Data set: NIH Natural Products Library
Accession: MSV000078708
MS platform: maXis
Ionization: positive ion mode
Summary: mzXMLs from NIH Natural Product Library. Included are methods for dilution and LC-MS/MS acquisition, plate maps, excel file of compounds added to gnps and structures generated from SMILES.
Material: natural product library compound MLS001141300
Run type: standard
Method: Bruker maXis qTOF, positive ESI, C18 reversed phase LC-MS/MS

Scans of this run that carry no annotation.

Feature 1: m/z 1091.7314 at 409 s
mz 240.9617 abund 33; mz 242.9566 abund 36; mz 409.1453 abund 45; mz 412.1615 abund 18; mz 496.9787 abund 15; mz 537.3871 abund 16; mz 577.3348 abund 100; mz 578.3423 abund 48; mz 579.3384 abund 75; mz 580.3431 abund 20

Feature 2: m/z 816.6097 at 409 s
mz 305.1664 abund 8; mz 370.2064 abund 8; mz 434.8420 abund 7; mz 492.1145 abund 10; mz 502.2369 abund 8; mz 536.4076 abund 7; mz 537.3961 abund 100; mz 538.3980 abund 18; mz 539.3796 abund 13; mz 540.4136 abund 6

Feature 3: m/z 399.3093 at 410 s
mz 145.0916 abund 27; mz 147.0834 abund 11; mz 240.8772 abund 26; mz 247.2355 abund 16; mz 311.2909 abund 23; mz 312.2961 abund 26; mz 399.3076 abund 100

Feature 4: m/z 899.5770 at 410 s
mz 380.1863 abund 22; mz 383.2115 abund 30; mz 385.1783 abund 40; mz 386.1907 abund 34; mz 388.0383 abund 23; mz 388.9445 abund 21; mz 389.2428 abund 22; mz 403.8950 abund 22; mz 537.3967 abund 100; mz 538.3913 abund 37

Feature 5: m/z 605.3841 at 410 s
mz 156.9692 abund 32; mz 232.9554 abund 23; mz 289.2127 abund 20; mz 351.8285 abund 23; mz 385.1721 abund 40; mz 537.1026 abund 24; mz 537.3993 abund 100; mz 538.3998 abund 41; mz 539.4084 abund 40; mz 605.3842 abund 20

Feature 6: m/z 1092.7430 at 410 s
mz 178.7842 abund 10; mz 240.9592 abund 32; mz 242.9580 abund 9; mz 409.1490 abund 42; mz 410.1627 abund 16; mz 411.1492 abund 19; mz 577.3375 abund 100; mz 578.3434 abund 24; mz 579.3331 abund 46; mz 580.3453 abund 35

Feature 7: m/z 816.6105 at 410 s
mz 236.9243 abund 30; mz 284.7689 abund 30; mz 301.1528 abund 39; mz 302.1449 abund 51; mz 357.9926 abund 30; mz 421.0487 abund 36; mz 493.2355 abund 30; mz 537.3956 abund 100; mz 538.4028 abund 75; mz 539.3907 abund 38

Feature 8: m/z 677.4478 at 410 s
mz 163.0693 abund 54; mz 249.9625 abund 42; mz 371.1559 abund 45; mz 403.1358 abund 42; mz 445.2659 abund 52; mz 537.3988 abund 69; mz 538.3950 abund 59; mz 539.3929 abund 48; mz 607.4094 abund 44; mz 677.4494 abund 100

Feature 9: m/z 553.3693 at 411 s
mz 102.0662 abund 61; mz 171.0640 abund 46; mz 310.2767 abund 37; mz 328.2335 abund 36; mz 486.1093 abund 45; mz 550.6085 abund 68; mz 550.6459 abund 100; mz 551.3563 abund 44; mz 551.6130 abund 54; mz 553.3710 abund 43

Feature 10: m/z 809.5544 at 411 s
mz 158.9728 abund 82; mz 184.8869 abund 74; mz 285.8444 abund 83; mz 351.9888 abund 100; mz 355.2749 abund 83; mz 382.2690 abund 74; mz 537.4018 abund 91; mz 538.3856 abund 94; mz 551.3747 abund 91; mz 600.3710 abund 72

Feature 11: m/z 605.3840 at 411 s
mz 385.1764 abund 21; mz 469.3446 abund 21; mz 537.3964 abund 100; mz 538.4017 abund 29; mz 539.3902 abund 17; mz 539.4664 abund 19; mz 540.3821 abund 19; mz 563.3563 abund 17; mz 572.5150 abund 24; mz 603.4080 abund 22

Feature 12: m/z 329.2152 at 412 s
mz 134.9428 abund 100; mz 136.1175 abund 58; mz 149.0304 abund 48; mz 162.9406 abund 99; mz 179.0876 abund 54; mz 180.9301 abund 59; mz 180.9487 abund 52; mz 194.9188 abund 54; mz 208.9562 abund 52; mz 232.9917 abund 49

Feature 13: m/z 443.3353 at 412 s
mz 140.0538 abund 8; mz 146.9387 abund 13; mz 198.9750 abund 8; mz 208.9795 abund 8; mz 250.1861 abund 9; mz 291.3526 abund 8; mz 323.9284 abund 8; mz 385.1896 abund 10; mz 441.6869 abund 8; mz 443.3313 abund 100

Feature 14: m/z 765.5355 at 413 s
mz 249.1578 abund 9; mz 301.2947 abund 8; mz 383.0988 abund 11; mz 385.1892 abund 9; mz 400.3074 abund 9; mz 503.7404 abund 9; mz 538.3857 abund 11; mz 711.0062 abund 10; mz 723.9659 abund 12; mz 765.5280 abund 100

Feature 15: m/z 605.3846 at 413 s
mz 149.1059 abund 23; mz 179.0000 abund 24; mz 192.1117 abund 23; mz 207.0162 abund 23; mz 232.9647 abund 27; mz 316.1984 abund 22; mz 329.2588 abund 24; mz 381.3051 abund 23; mz 537.4001 abund 100; mz 538.4057 abund 31

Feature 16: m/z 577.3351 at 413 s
mz 152.9252 abund 30; mz 168.9370 abund 31; mz 189.1001 abund 26; mz 234.1753 abund 27; mz 240.9579 abund 100; mz 242.9570 abund 49; mz 397.2193 abund 28; mz 554.0051 abund 27; mz 575.3242 abund 28; mz 575.3702 abund 38

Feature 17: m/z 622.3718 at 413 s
mz 160.0867 abund 40; mz 164.9351 abund 31; mz 185.8844 abund 31; mz 214.1847 abund 30; mz 240.9568 abund 58; mz 242.9562 abund 100; mz 242.9780 abund 31; mz 537.3892 abund 68; mz 538.3722 abund 34; mz 619.4528 abund 47

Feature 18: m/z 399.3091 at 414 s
mz 111.1075 abund 12; mz 121.9193 abund 11; mz 176.0883 abund 10; mz 190.9907 abund 11; mz 234.9924 abund 10; mz 243.0168 abund 13; mz 311.2976 abund 24; mz 331.1941 abund 10; mz 341.3178 abund 10; mz 399.3081 abund 100

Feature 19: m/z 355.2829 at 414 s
mz 98.0727 abund 24; mz 105.0681 abund 18; mz 123.0802 abund 27; mz 164.9199 abund 17; mz 205.1136 abund 20; mz 254.0290 abund 29; mz 286.9397 abund 8; mz 303.1737 abund 28; mz 355.2832 abund 100

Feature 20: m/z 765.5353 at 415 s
mz 204.9654 abund 34; mz 206.0153 abund 25; mz 250.1793 abund 28; mz 307.1830 abund 25; mz 396.7240 abund 25; mz 411.1315 abund 27; mz 420.4901 abund 34; mz 537.3916 abund 49; mz 664.9904 abund 25; mz 765.5258 abund 100

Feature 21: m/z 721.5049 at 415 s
mz 188.1870 abund 11; mz 208.8270 abund 9; mz 224.1518 abund 11; mz 236.9243 abund 10; mz 353.1775 abund 11; mz 384.1979 abund 10; mz 456.8518 abund 12; mz 525.3185 abund 9; mz 582.7374 abund 10; mz 721.5054 abund 100

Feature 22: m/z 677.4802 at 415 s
mz 119.0833 abund 7; mz 356.2362 abund 6; mz 481.2668 abund 9; mz 491.0676 abund 7; mz 505.8820 abund 6; mz 510.2875 abund 6; mz 537.3911 abund 7; mz 538.3928 abund 13; mz 654.2297 abund 6; mz 677.4812 abund 100

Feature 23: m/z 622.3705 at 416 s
mz 170.9350 abund 35; mz 224.9468 abund 41; mz 240.9626 abund 65; mz 242.9562 abund 85; mz 243.9636 abund 54; mz 411.1379 abund 90; mz 537.3977 abund 100; mz 578.3492 abund 34; mz 579.3298 abund 80; mz 580.4047 abund 33

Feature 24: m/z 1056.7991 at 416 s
mz 537.0482 abund 1; mz 537.3951 abund 75; mz 538.2963 abund 1; mz 538.3979 abund 100; mz 539.2200 abund 1; mz 539.2794 abund 1; mz 539.3110 abund 1; mz 539.3969 abund 57; mz 540.3950 abund 14; mz 541.3956 abund 5

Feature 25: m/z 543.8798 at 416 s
mz 162.9340 abund 89; mz 163.1506 abund 76; mz 219.0029 abund 89; mz 220.9837 abund 79; mz 234.9646 abund 80; mz 318.1051 abund 74; mz 329.1157 abund 100; mz 330.6903 abund 83; mz 331.1236 abund 98; mz 481.5655 abund 76

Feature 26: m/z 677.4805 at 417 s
mz 133.0056 abund 5; mz 228.0934 abund 6; mz 320.8871 abund 5; mz 338.7960 abund 5; mz 489.2039 abund 5; mz 518.1767 abund 5; mz 537.3850 abund 12; mz 539.4023 abund 7; mz 675.4478 abund 6; mz 677.4807 abund 100

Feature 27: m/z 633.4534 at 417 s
mz 116.1071 abund 6; mz 116.9354 abund 6; mz 266.1122 abund 6; mz 286.7270 abund 7; mz 336.8170 abund 7; mz 402.7519 abund 8; mz 426.2021 abund 7; mz 520.3173 abund 8; mz 631.4174 abund 7; mz 633.4537 abund 100

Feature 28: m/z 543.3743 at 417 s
mz 136.9549 abund 43; mz 162.9372 abund 35; mz 166.8500 abund 49; mz 179.0452 abund 38; mz 182.9395 abund 35; mz 202.9669 abund 52; mz 218.9941 abund 37; mz 242.9544 abund 35; mz 329.1119 abund 56; mz 540.3949 abund 100

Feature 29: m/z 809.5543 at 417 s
mz 184.8866 abund 24; mz 213.0153 abund 20; mz 218.9146 abund 24; mz 228.8907 abund 20; mz 405.8293 abund 21; mz 483.7606 abund 29; mz 537.3967 abund 51; mz 538.3993 abund 38; mz 599.2847 abund 23; mz 809.5544 abund 100

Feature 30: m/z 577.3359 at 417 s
mz 159.0608 abund 37; mz 168.9372 abund 55; mz 196.9471 abund 34; mz 199.8964 abund 27; mz 240.9593 abund 100; mz 242.9607 abund 47; mz 345.0819 abund 35; mz 409.1451 abund 36; mz 475.3272 abund 29; mz 575.4151 abund 78

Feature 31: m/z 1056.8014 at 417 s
mz 369.2060 abund 1; mz 537.3948 abund 90; mz 538.0649 abund 1; mz 538.3981 abund 100; mz 538.5881 abund 1; mz 539.3976 abund 47; mz 539.5596 abund 1; mz 540.3988 abund 14; mz 541.3985 abund 2; mz 542.4100 abund 2

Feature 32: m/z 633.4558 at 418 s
mz 116.1052 abund 5; mz 158.9658 abund 6; mz 162.9299 abund 6; mz 191.0073 abund 6; mz 252.9676 abund 6; mz 283.2668 abund 6; mz 347.1116 abund 5; mz 405.1928 abund 6; mz 543.4467 abund 6; mz 633.4554 abund 100

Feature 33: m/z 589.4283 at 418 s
mz 203.2339 abund 5; mz 300.8185 abund 5; mz 335.3176 abund 5; mz 375.2130 abund 6; mz 393.2197 abund 9; mz 403.8839 abund 5; mz 476.2485 abund 5; mz 489.9579 abund 5; mz 573.4123 abund 6; mz 589.4296 abund 100

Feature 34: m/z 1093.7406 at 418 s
mz 240.9611 abund 30; mz 409.1441 abund 40; mz 410.1466 abund 11; mz 411.1492 abund 27; mz 412.1407 abund 14; mz 577.3372 abund 100; mz 578.3372 abund 37; mz 579.3322 abund 62; mz 580.3364 abund 18; mz 581.3325 abund 11

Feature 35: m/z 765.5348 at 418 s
mz 117.1046 abund 14; mz 180.0162 abund 14; mz 249.1629 abund 19; mz 311.2881 abund 14; mz 338.0717 abund 20; mz 442.1646 abund 14; mz 537.3923 abund 43; mz 545.3083 abund 16; mz 762.4929 abund 15; mz 765.5347 abund 100

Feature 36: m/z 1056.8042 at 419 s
mz 537.3967 abund 77; mz 537.7690 abund 1; mz 538.4007 abund 100; mz 539.3980 abund 39; mz 540.3990 abund 9; mz 541.4132 abund 2; mz 543.3780 abund 1

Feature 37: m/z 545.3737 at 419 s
mz 144.9385 abund 53; mz 153.8854 abund 61; mz 160.9493 abund 62; mz 162.9909 abund 53; mz 176.9399 abund 53; mz 180.9479 abund 100; mz 191.9299 abund 55; mz 222.9620 abund 62; mz 330.1086 abund 55; mz 406.1429 abund 58

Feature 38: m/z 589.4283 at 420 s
mz 158.9709 abund 4; mz 357.3236 abund 4; mz 393.2228 abund 6; mz 500.2943 abund 4; mz 551.2410 abund 5; mz 557.7789 abund 4; mz 569.8723 abund 5; mz 571.3556 abund 4; mz 586.6997 abund 6; mz 589.4315 abund 100

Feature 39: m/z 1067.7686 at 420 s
mz 247.9655 abund 15; mz 278.7429 abund 18; mz 283.2803 abund 21; mz 369.0472 abund 16; mz 537.3969 abund 27; mz 551.4077 abund 16; mz 553.3696 abund 100; mz 554.3782 abund 72; mz 555.3652 abund 60; mz 556.3835 abund 17

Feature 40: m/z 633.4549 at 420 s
mz 118.0823 abund 13; mz 122.0975 abund 14; mz 162.9325 abund 15; mz 242.9488 abund 16; mz 286.7445 abund 12; mz 337.1941 abund 13; mz 372.1775 abund 14; mz 544.4073 abund 13; mz 570.3142 abund 15; mz 633.4550 abund 100

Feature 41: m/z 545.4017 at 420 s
mz 155.0109 abund 9; mz 162.9379 abund 14; mz 185.1230 abund 9; mz 190.9497 abund 7; mz 329.1139 abund 10; mz 331.1160 abund 10; mz 349.1881 abund 9; mz 477.2960 abund 9; mz 541.3976 abund 8; mz 545.4012 abund 100

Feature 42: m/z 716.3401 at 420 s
mz 107.9665 abund 12; mz 141.0191 abund 19; mz 158.9658 abund 13; mz 167.0701 abund 12; mz 195.0686 abund 100; mz 221.1352 abund 12; mz 252.9551 abund 13; mz 430.0494 abund 12; mz 537.3949 abund 13; mz 538.4194 abund 12

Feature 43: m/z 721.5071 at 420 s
mz 134.9941 abund 12; mz 242.9243 abund 15; mz 283.2636 abund 12; mz 356.8756 abund 13; mz 394.9267 abund 18; mz 400.2365 abund 17; mz 437.8230 abund 15; mz 537.3922 abund 16; mz 611.9617 abund 15; mz 721.5059 abund 100

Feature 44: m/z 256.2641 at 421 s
mz 109.0985 abund 100; mz 123.8476 abund 76; mz 130.0884 abund 76; mz 130.1225 abund 78; mz 144.1392 abund 76; mz 186.1831 abund 48; mz 197.1318 abund 69; mz 201.2101 abund 65; mz 203.9324 abund 81; mz 228.8970 abund 31

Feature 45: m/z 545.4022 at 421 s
mz 116.9646 abund 5; mz 162.9336 abund 13; mz 233.0137 abund 5; mz 240.9579 abund 5; mz 329.1012 abund 6; mz 349.1923 abund 8; mz 383.1302 abund 8; mz 402.1495 abund 5; mz 491.3109 abund 5; mz 545.4034 abund 100

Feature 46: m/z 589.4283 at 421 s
mz 133.0838 abund 9; mz 255.1655 abund 7; mz 288.2121 abund 7; mz 393.1839 abund 7; mz 404.1876 abund 8; mz 422.2223 abund 11; mz 543.3901 abund 8; mz 545.3962 abund 8; mz 587.4754 abund 9; mz 589.4286 abund 100

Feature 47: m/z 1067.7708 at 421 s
mz 115.0759 abund 14; mz 216.9199 abund 14; mz 537.3918 abund 17; mz 538.3876 abund 19; mz 552.4169 abund 16; mz 553.2983 abund 14; mz 553.3708 abund 100; mz 554.3726 abund 50; mz 555.2773 abund 14; mz 555.3709 abund 21

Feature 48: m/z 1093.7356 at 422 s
mz 240.9603 abund 33; mz 242.9545 abund 31; mz 409.1475 abund 45; mz 410.1549 abund 18; mz 411.1373 abund 27; mz 577.3331 abund 100; mz 578.3378 abund 56; mz 579.3367 abund 91; mz 580.3361 abund 22; mz 582.3520 abund 12

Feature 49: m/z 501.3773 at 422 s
mz 199.0700 abund 5; mz 254.1905 abund 3; mz 305.1605 abund 4; mz 320.1602 abund 5; mz 335.9081 abund 3; mz 359.2516 abund 3; mz 361.8781 abund 6; mz 428.3496 abund 7; mz 450.7213 abund 5; mz 501.3739 abund 100

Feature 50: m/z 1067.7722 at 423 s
mz 460.0608 abund 10; mz 537.3883 abund 12; mz 552.1934 abund 10; mz 552.4160 abund 11; mz 553.3661 abund 100; mz 553.4475 abund 10; mz 554.3720 abund 32; mz 555.2681 abund 19; mz 555.3746 abund 35; mz 556.2723 abund 10

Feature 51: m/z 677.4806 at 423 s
mz 115.0309 abund 14; mz 241.1183 abund 16; mz 262.9754 abund 15; mz 337.9649 abund 14; mz 432.1559 abund 16; mz 537.3982 abund 14; mz 538.3489 abund 14; mz 538.3878 abund 17; mz 539.4069 abund 17; mz 677.4830 abund 100

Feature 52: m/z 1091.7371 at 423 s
mz 240.9611 abund 22; mz 242.9561 abund 9; mz 409.1482 abund 16; mz 410.1456 abund 7; mz 411.1491 abund 16; mz 412.1507 abund 7; mz 577.3349 abund 100; mz 578.3336 abund 35; mz 579.3345 abund 66; mz 580.3383 abund 21

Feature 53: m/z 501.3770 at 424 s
mz 107.9662 abund 7; mz 109.1045 abund 6; mz 125.0063 abund 6; mz 177.1592 abund 7; mz 248.8183 abund 7; mz 352.8072 abund 9; mz 365.0614 abund 7; mz 452.1758 abund 7; mz 499.0561 abund 6; mz 501.3740 abund 100

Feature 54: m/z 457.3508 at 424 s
mz 162.9371 abund 8; mz 235.1080 abund 8; mz 284.2484 abund 8; mz 309.1910 abund 5; mz 327.2032 abund 9; mz 402.7158 abund 9; mz 406.0898 abund 8; mz 423.2118 abund 5; mz 451.9388 abund 6; mz 457.3499 abund 100

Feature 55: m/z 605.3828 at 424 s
mz 167.0556 abund 15; mz 251.7497 abund 20; mz 323.1906 abund 14; mz 511.1239 abund 14; mz 537.3920 abund 100; mz 538.4052 abund 54; mz 562.8559 abund 14; mz 602.4750 abund 15; mz 603.3637 abund 15; mz 603.4572 abund 14

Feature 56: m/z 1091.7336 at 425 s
mz 240.9561 abund 21; mz 242.9597 abund 7; mz 409.1437 abund 28; mz 410.1503 abund 9; mz 411.1484 abund 28; mz 412.1393 abund 8; mz 577.3339 abund 100; mz 578.3337 abund 44; mz 579.3343 abund 62; mz 580.3350 abund 7

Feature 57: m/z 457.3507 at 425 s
mz 179.8771 abund 13; mz 195.1386 abund 15; mz 208.8960 abund 11; mz 242.0959 abund 10; mz 281.1332 abund 11; mz 283.0620 abund 11; mz 329.0746 abund 14; mz 411.3005 abund 9; mz 438.0594 abund 8; mz 457.3520 abund 100

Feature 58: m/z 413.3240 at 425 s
mz 111.0927 abund 12; mz 119.0855 abund 15; mz 185.8518 abund 16; mz 217.1112 abund 17; mz 242.1671 abund 13; mz 283.1893 abund 13; mz 301.2117 abund 11; mz 361.7381 abund 12; mz 410.4493 abund 11; mz 413.3212 abund 100

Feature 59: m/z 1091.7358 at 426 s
mz 170.9366 abund 9; mz 240.9582 abund 8; mz 242.9575 abund 12; mz 409.1483 abund 40; mz 410.1469 abund 9; mz 411.1465 abund 18; mz 577.3359 abund 100; mz 578.3376 abund 42; mz 579.3349 abund 63; mz 580.3293 abund 19

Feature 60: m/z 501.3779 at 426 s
mz 128.9535 abund 29; mz 174.0499 abund 21; mz 189.8206 abund 21; mz 233.0345 abund 31; mz 237.0929 abund 31; mz 349.7635 abund 31; mz 372.2996 abund 26; mz 385.7483 abund 24; mz 499.3188 abund 21; mz 501.3786 abund 100

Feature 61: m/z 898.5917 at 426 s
mz 113.0839 abund 15; mz 146.8301 abund 18; mz 203.9378 abund 15; mz 224.8885 abund 16; mz 420.8611 abund 17; mz 536.0517 abund 18; mz 537.3949 abund 100; mz 538.3893 abund 40; mz 538.4174 abund 26; mz 539.3700 abund 20

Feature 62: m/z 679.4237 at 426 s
mz 204.9823 abund 32; mz 232.9889 abund 36; mz 242.1640 abund 39; mz 271.2668 abund 35; mz 309.0757 abund 32; mz 311.1260 abund 32; mz 406.1462 abund 31; mz 537.3989 abund 87; mz 677.4473 abund 54; mz 677.4697 abund 100

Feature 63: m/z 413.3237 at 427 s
mz 109.0651 abund 10; mz 150.0870 abund 9; mz 184.9521 abund 10; mz 217.1062 abund 12; mz 284.1347 abund 11; mz 297.2663 abund 9; mz 329.7141 abund 11; mz 410.3245 abund 11; mz 411.3047 abund 9; mz 413.3235 abund 100

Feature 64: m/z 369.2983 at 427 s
mz 120.0977 abund 39; mz 225.1424 abund 28; mz 243.0073 abund 28; mz 282.2691 abund 18; mz 283.2614 abund 29; mz 324.3119 abund 30; mz 324.3441 abund 31; mz 369.3005 abund 100

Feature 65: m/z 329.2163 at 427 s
mz 144.9431 abund 42; mz 161.0198 abund 39; mz 162.9356 abund 100; mz 162.9646 abund 37; mz 164.9360 abund 59; mz 170.9836 abund 44; mz 180.9560 abund 39; mz 222.9617 abund 38; mz 230.9974 abund 65; mz 259.0287 abund 38

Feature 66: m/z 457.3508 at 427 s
mz 156.0904 abund 18; mz 162.9779 abund 14; mz 173.1007 abund 20; mz 180.0934 abund 13; mz 182.0431 abund 15; mz 235.2669 abund 9; mz 260.2297 abund 15; mz 422.2302 abund 9; mz 442.9930 abund 16; mz 457.3456 abund 100

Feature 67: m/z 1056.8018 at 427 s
mz 537.3952 abund 92; mz 538.3990 abund 100; mz 539.3976 abund 50; mz 540.3959 abund 13; mz 541.3962 abund 4; mz 543.4017 abund 1

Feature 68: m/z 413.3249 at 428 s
mz 133.0608 abund 15; mz 154.0532 abund 12; mz 169.1098 abund 4; mz 193.8592 abund 12; mz 199.1713 abund 22; mz 235.8842 abund 9; mz 367.4121 abund 17; mz 397.4259 abund 15; mz 411.3292 abund 7; mz 413.3203 abund 100

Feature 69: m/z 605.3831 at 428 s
mz 165.1679 abund 16; mz 170.9628 abund 14; mz 234.9589 abund 15; mz 349.1798 abund 17; mz 537.3940 abund 100; mz 538.3954 abund 23; mz 539.3760 abund 23; mz 548.3610 abund 19; mz 585.3783 abund 14; mz 603.4033 abund 24

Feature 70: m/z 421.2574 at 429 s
mz 132.0457 abund 32; mz 136.9201 abund 30; mz 153.0539 abund 26; mz 156.9620 abund 34; mz 216.1262 abund 35; mz 225.1276 abund 32; mz 310.1337 abund 29; mz 318.0483 abund 31; mz 419.2706 abund 29; mz 421.2590 abund 100

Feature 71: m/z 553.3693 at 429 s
mz 171.1139 abund 88; mz 189.0977 abund 67; mz 281.0569 abund 84; mz 298.3554 abund 82; mz 299.3429 abund 84; mz 365.2372 abund 67; mz 461.5527 abund 100; mz 510.2750 abund 90; mz 550.6076 abund 80; mz 550.6466 abund 71

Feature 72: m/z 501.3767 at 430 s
mz 123.1222 abund 8; mz 159.9817 abund 8; mz 165.0990 abund 8; mz 181.1127 abund 7; mz 236.1320 abund 9; mz 392.2021 abund 7; mz 437.2732 abund 11; mz 462.2328 abund 8; mz 496.2069 abund 8; mz 501.3754 abund 100

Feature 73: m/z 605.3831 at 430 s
mz 118.0779 abund 20; mz 160.9316 abund 23; mz 162.9781 abund 23; mz 198.0047 abund 19; mz 322.7622 abund 25; mz 369.2100 abund 23; mz 537.3906 abund 95; mz 538.3950 abund 86; mz 539.4113 abund 33; mz 603.4106 abund 100

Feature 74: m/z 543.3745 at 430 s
mz 174.0895 abund 31; mz 247.0327 abund 43; mz 252.9779 abund 49; mz 287.2636 abund 30; mz 329.1091 abund 45; mz 330.1122 abund 31; mz 496.3222 abund 30; mz 540.3755 abund 31; mz 540.4076 abund 100; mz 540.8094 abund 30

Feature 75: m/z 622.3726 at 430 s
mz 124.8620 abund 27; mz 228.1449 abund 28; mz 240.9616 abund 36; mz 241.9685 abund 26; mz 242.9585 abund 100; mz 411.1440 abund 58; mz 412.1493 abund 30; mz 481.2389 abund 24; mz 537.3996 abund 51; mz 579.3286 abund 28

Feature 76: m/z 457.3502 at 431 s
mz 111.0446 abund 10; mz 121.1054 abund 9; mz 163.0416 abund 9; mz 330.3579 abund 11; mz 344.8568 abund 9; mz 371.7088 abund 11; mz 377.0307 abund 9; mz 421.2577 abund 9; mz 455.1949 abund 9; mz 457.3492 abund 100

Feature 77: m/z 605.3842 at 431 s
mz 125.1289 abund 16; mz 139.1133 abund 15; mz 252.8820 abund 14; mz 273.0434 abund 15; mz 415.2661 abund 13; mz 439.1520 abund 15; mz 510.7919 abund 14; mz 537.3934 abund 100; mz 538.3994 abund 17; mz 603.4076 abund 64

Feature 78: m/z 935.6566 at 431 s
mz 153.0587 abund 8; mz 171.0641 abund 31; mz 215.1764 abund 6; mz 309.1295 abund 9; mz 421.2574 abund 100; mz 422.2588 abund 38; mz 423.2703 abund 9; mz 537.3994 abund 11; mz 538.4018 abund 7; mz 539.3931 abund 6

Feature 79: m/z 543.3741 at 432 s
mz 162.9339 abund 80; mz 180.9496 abund 100; mz 208.9837 abund 66; mz 218.9826 abund 62; mz 220.9766 abund 74; mz 230.9945 abund 72; mz 233.0165 abund 81; mz 454.3248 abund 53; mz 540.3909 abund 96; mz 541.4017 abund 78

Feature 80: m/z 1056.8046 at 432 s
mz 369.2018 abund 1; mz 537.3958 abund 100; mz 538.1219 abund 1; mz 538.3997 abund 89; mz 539.2680 abund 1; mz 539.3984 abund 51; mz 540.3996 abund 15; mz 541.3995 abund 2; mz 542.3988 abund 1; mz 543.3790 abund 1

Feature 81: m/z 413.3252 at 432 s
mz 128.9537 abund 5; mz 154.9760 abund 11; mz 306.1858 abund 6; mz 313.1026 abund 3; mz 329.2375 abund 14; mz 368.7678 abund 5; mz 371.1489 abund 8; mz 397.1642 abund 6; mz 397.4340 abund 6; mz 413.3252 abund 100

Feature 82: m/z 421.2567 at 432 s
mz 107.0569 abund 40; mz 135.0518 abund 33; mz 153.0536 abund 100; mz 153.0790 abund 36; mz 171.0644 abund 43; mz 218.1176 abund 37; mz 228.2802 abund 35; mz 249.1046 abund 35; mz 361.2467 abund 33; mz 421.2534 abund 46

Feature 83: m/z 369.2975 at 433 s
mz 95.0822 abund 25; mz 119.0835 abund 26; mz 148.0072 abund 8; mz 238.1578 abund 28; mz 275.0632 abund 26; mz 299.2392 abund 31; mz 303.1911 abund 20; mz 339.1886 abund 17; mz 369.2945 abund 100

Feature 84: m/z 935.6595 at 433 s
mz 171.0625 abund 19; mz 227.1291 abund 14; mz 361.2357 abund 13; mz 421.2564 abund 100; mz 422.2614 abund 38; mz 423.2683 abund 21; mz 537.3976 abund 27; mz 537.4819 abund 9; mz 538.4106 abund 15; mz 539.3782 abund 9

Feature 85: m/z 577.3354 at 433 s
mz 138.0684 abund 31; mz 168.9417 abund 31; mz 222.9530 abund 52; mz 240.9610 abund 100; mz 242.9529 abund 42; mz 405.1606 abund 25; mz 409.1360 abund 31; mz 428.3297 abund 26; mz 575.3951 abund 45; mz 577.3414 abund 39

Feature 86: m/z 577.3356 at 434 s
mz 170.9343 abund 27; mz 188.9499 abund 29; mz 223.1403 abund 32; mz 230.0911 abund 27; mz 240.9588 abund 100; mz 373.1494 abund 31; mz 410.1408 abund 30; mz 445.2673 abund 32; mz 575.3702 abund 60; mz 575.3795 abund 45

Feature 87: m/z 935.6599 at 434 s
mz 153.0569 abund 24; mz 232.1061 abund 17; mz 309.1277 abund 23; mz 418.2865 abund 26; mz 421.2523 abund 100; mz 422.2624 abund 48; mz 423.2720 abund 41; mz 537.3969 abund 53; mz 538.4069 abund 22; mz 933.7723 abund 19

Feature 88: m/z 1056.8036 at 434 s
mz 369.2063 abund 1; mz 537.3976 abund 95; mz 538.3990 abund 100; mz 539.3992 abund 48; mz 540.3992 abund 12; mz 541.3948 abund 4; mz 544.3803 abund 2

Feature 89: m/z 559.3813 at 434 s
mz 125.0956 abund 29; mz 137.1369 abund 30; mz 201.1171 abund 33; mz 245.0752 abund 45; mz 333.9418 abund 31; mz 353.2306 abund 39; mz 484.3701 abund 37; mz 523.2006 abund 28; mz 559.3755 abund 48; mz 559.3880 abund 100

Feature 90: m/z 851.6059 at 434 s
mz 143.0184 abund 9; mz 145.0200 abund 5; mz 332.7935 abund 5; mz 335.2192 abund 5; mz 537.3931 abund 100; mz 538.3995 abund 37; mz 539.3969 abund 12; mz 540.4016 abund 7; mz 542.7551 abund 5; mz 851.6045 abund 19

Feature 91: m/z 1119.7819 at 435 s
mz 329.1040 abund 9; mz 333.9564 abund 8; mz 372.4500 abund 9; mz 379.8147 abund 9; mz 504.8853 abund 9; mz 536.4536 abund 10; mz 537.3980 abund 100; mz 538.3971 abund 51; mz 539.3981 abund 29; mz 602.3563 abund 9

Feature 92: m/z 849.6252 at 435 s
mz 143.0187 abund 6; mz 289.2503 abund 5; mz 329.2109 abund 5; mz 335.2217 abund 6; mz 337.0966 abund 4; mz 434.7669 abund 4; mz 537.3961 abund 100; mz 538.3986 abund 33; mz 539.3947 abund 16; mz 540.3987 abund 8

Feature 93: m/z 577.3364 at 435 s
mz 240.9570 abund 100; mz 242.9602 abund 54; mz 248.1379 abund 37; mz 409.1460 abund 84; mz 411.1432 abund 32; mz 412.1490 abund 34; mz 472.2437 abund 31; mz 561.4411 abund 36; mz 575.4135 abund 81; mz 577.3401 abund 70

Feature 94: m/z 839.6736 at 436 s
mz 226.9529 abund 50; mz 243.1315 abund 28; mz 285.7945 abund 28; mz 325.2791 abund 75; mz 326.2719 abund 33; mz 343.2509 abund 29; mz 492.3658 abund 26; mz 537.3992 abund 100; mz 538.3912 abund 32; mz 837.5692 abund 64

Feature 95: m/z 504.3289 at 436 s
mz 190.1198 abund 51; mz 218.1145 abund 50; mz 236.1276 abund 83; mz 249.1234 abund 51; mz 254.1478 abund 100; mz 256.1683 abund 58; mz 444.3118 abund 77; mz 501.2646 abund 58; mz 501.3735 abund 81; mz 504.3333 abund 84

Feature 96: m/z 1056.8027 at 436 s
mz 369.2143 abund 1; mz 537.3958 abund 95; mz 538.2727 abund 1; mz 538.3993 abund 100; mz 539.3984 abund 55; mz 540.3970 abund 13; mz 541.3973 abund 5; mz 543.3768 abund 2

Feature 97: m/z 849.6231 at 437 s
mz 105.0007 abund 7; mz 143.0177 abund 23; mz 190.9493 abund 7; mz 329.2179 abund 6; mz 335.2155 abund 9; mz 537.3946 abund 100; mz 538.3970 abund 35; mz 539.3867 abund 8; mz 539.6199 abund 7; mz 540.3506 abund 7

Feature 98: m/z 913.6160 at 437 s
mz 243.0736 abund 8; mz 264.9352 abund 4; mz 321.7471 abund 5; mz 399.0859 abund 4; mz 399.2115 abund 100; mz 400.2195 abund 12; mz 401.2162 abund 4; mz 513.3677 abund 4; mz 537.3937 abund 13; mz 538.3973 abund 4

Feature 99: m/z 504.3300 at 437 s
mz 188.1353 abund 66; mz 233.1379 abund 72; mz 234.1144 abund 70; mz 237.1267 abund 66; mz 330.9440 abund 83; mz 381.0953 abund 69; mz 392.2108 abund 67; mz 437.2144 abund 70; mz 437.2602 abund 97; mz 501.3804 abund 100

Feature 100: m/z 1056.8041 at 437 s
mz 369.2081 abund 2; mz 537.3967 abund 92; mz 538.2995 abund 1; mz 538.3997 abund 100; mz 539.3980 abund 48; mz 540.3965 abund 12; mz 541.3940 abund 3; mz 543.8588 abund 1
